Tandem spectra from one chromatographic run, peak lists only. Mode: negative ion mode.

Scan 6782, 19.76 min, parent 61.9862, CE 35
60.991 = 100
61.986 = 20
61.994 = 4

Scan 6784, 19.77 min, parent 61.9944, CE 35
60.991 = 100
61.986 = 21
61.994 = 3

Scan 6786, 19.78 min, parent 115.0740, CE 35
56.994 = 2
59.012 = 1
59.983 = 6
71.012 = 18
72.015 = 1
83.012 = 25
115.074 = 100

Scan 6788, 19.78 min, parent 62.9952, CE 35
61.986 = 100
62.995 = 18

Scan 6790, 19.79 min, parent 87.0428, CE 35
62.891 = 1
87.043 = 100

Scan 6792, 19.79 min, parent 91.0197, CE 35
59.965 = 5
74.989 = 100
75.960 = 4
75.988 = 4
91.020 = 24

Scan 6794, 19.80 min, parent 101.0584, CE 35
56.994 = 100
60.991 = 40
101.059 = 23

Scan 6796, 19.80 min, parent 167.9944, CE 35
68.994 = 100
69.997 = 3

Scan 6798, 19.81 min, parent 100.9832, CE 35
56.994 = 100
60.991 = 35

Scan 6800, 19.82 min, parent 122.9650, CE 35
56.994 = 100
59.983 = 22
114.963 = 4
122.965 = 6

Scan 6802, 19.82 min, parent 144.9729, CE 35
56.994 = 100
60.991 = 13
100.983 = 14

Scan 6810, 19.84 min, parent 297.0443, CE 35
149.007 = 100
150.007 = 5
188.937 = 5
206.947 = 5
223.026 = 4
264.982 = 50
265.983 = 8
281.014 = 28
282.013 = 4
282.993 = 10
283.993 = 3
297.045 = 95

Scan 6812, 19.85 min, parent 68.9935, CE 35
63.984 = 1
68.994 = 100

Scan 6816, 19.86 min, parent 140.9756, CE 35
56.994 = 100
60.991 = 15
109.093 = 8
122.965 = 9

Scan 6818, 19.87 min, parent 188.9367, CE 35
56.994 = 100
59.983 = 10
114.962 = 5
162.957 = 8
188.937 = 82

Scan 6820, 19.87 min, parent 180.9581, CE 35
74.994 = 100

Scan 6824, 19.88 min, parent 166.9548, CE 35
68.994 = 100

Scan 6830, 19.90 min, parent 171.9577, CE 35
65.994 = 100
70.919 = 8
127.074 = 10
134.858 = 10

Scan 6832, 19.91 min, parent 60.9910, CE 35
60.991 = 100

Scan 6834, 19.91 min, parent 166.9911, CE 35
68.994 = 100
166.991 = 6

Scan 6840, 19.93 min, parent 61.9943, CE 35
60.991 = 100
61.986 = 19
61.994 = 3

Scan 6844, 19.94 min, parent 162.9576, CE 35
56.994 = 100
122.965 = 19
140.976 = 52
162.958 = 8

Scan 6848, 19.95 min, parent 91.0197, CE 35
59.965 = 5
74.989 = 100
75.960 = 4
75.988 = 4
91.020 = 26

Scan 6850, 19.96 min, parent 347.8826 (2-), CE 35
56.994 = 16
162.958 = 8
188.937 = 99
206.947 = 100
250.938 = 7
294.901 = 43
312.912 = 56
356.901 = 13
400.864 = 60

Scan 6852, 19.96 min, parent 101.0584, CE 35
56.994 = 100
60.991 = 38
101.058 = 8

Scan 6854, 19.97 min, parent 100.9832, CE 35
56.994 = 100
60.991 = 37

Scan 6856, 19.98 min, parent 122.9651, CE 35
56.994 = 100
59.983 = 25
114.963 = 4
122.965 = 7

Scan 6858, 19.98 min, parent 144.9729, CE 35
56.994 = 100
60.991 = 9
100.984 = 12

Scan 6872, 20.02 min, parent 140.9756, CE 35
56.994 = 100
60.991 = 17
96.986 = 9
109.123 = 7
122.965 = 10

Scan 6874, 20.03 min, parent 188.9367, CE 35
56.994 = 100
59.983 = 10
114.962 = 3
162.958 = 9
188.937 = 77

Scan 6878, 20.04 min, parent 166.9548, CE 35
68.994 = 100
140.976 = 3

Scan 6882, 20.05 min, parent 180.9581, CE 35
74.994 = 100

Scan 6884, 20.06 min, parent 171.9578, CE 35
65.994 = 100
142.933 = 9
164.016 = 8
164.871 = 9

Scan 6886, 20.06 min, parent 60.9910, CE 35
60.991 = 100

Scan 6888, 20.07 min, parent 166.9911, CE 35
68.994 = 100
140.975 = 4
166.991 = 6

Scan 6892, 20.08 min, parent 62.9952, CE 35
61.986 = 100
61.994 = 19
62.995 = 29

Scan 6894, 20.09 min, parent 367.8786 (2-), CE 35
56.994 = 4
162.958 = 4
188.937 = 90
206.947 = 100
228.929 = 14
250.937 = 3
294.901 = 73
294.930 = 4
312.911 = 90
313.917 = 3
334.892 = 23
347.884 = 11
356.902 = 11
400.864 = 96
401.865 = 3
506.826 = 5
663.264 = 3
704.458 = 3

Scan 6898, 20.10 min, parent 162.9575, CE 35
56.994 = 100
122.965 = 18
140.976 = 51
162.958 = 8

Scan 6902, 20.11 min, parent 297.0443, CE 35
74.988 = 4
149.007 = 100
150.007 = 6
188.937 = 18
190.941 = 6
206.947 = 20
208.952 = 5
223.026 = 4
228.929 = 7
264.982 = 58
265.982 = 9
281.013 = 30
282.014 = 5
282.992 = 9
297.044 = 100

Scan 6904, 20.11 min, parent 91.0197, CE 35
59.965 = 4
74.989 = 100
75.960 = 6
75.988 = 4
91.020 = 26

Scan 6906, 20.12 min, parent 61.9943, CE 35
60.991 = 100
61.986 = 15
61.994 = 3

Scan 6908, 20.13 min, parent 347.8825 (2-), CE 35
56.994 = 15
162.958 = 8
188.937 = 94
206.947 = 100
250.937 = 8
294.901 = 43
312.911 = 53
356.900 = 13
400.864 = 69
506.824 = 6

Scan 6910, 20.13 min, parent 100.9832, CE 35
56.994 = 100
60.991 = 39

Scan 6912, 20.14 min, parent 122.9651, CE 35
56.994 = 100
59.983 = 23
114.963 = 4
122.965 = 8

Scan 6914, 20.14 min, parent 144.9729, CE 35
56.994 = 100
60.991 = 10
100.983 = 14

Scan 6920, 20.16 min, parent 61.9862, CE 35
54.476 = 6
56.335 = 7
61.986 = 100

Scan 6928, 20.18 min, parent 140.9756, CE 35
56.994 = 100
57.070 = 11
60.991 = 26
140.976 = 26

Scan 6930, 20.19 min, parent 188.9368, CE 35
56.994 = 100
59.983 = 10
114.962 = 5
162.958 = 8
188.937 = 80

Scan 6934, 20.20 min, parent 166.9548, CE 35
68.994 = 100

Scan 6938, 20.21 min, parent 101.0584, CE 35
56.994 = 100
60.991 = 36
101.058 = 11

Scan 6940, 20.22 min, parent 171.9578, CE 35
65.994 = 100
71.022 = 9
113.971 = 11
127.074 = 22
143.812 = 11
169.090 = 11

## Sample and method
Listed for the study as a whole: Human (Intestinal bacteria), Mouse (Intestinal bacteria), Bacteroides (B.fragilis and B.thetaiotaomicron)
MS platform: Thermo Q-Exactive HF
Run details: material: microbial cells; time: 24 h; method: HILIC-HRMS; treatment: 13C-labelled inulin tracer
Dataset: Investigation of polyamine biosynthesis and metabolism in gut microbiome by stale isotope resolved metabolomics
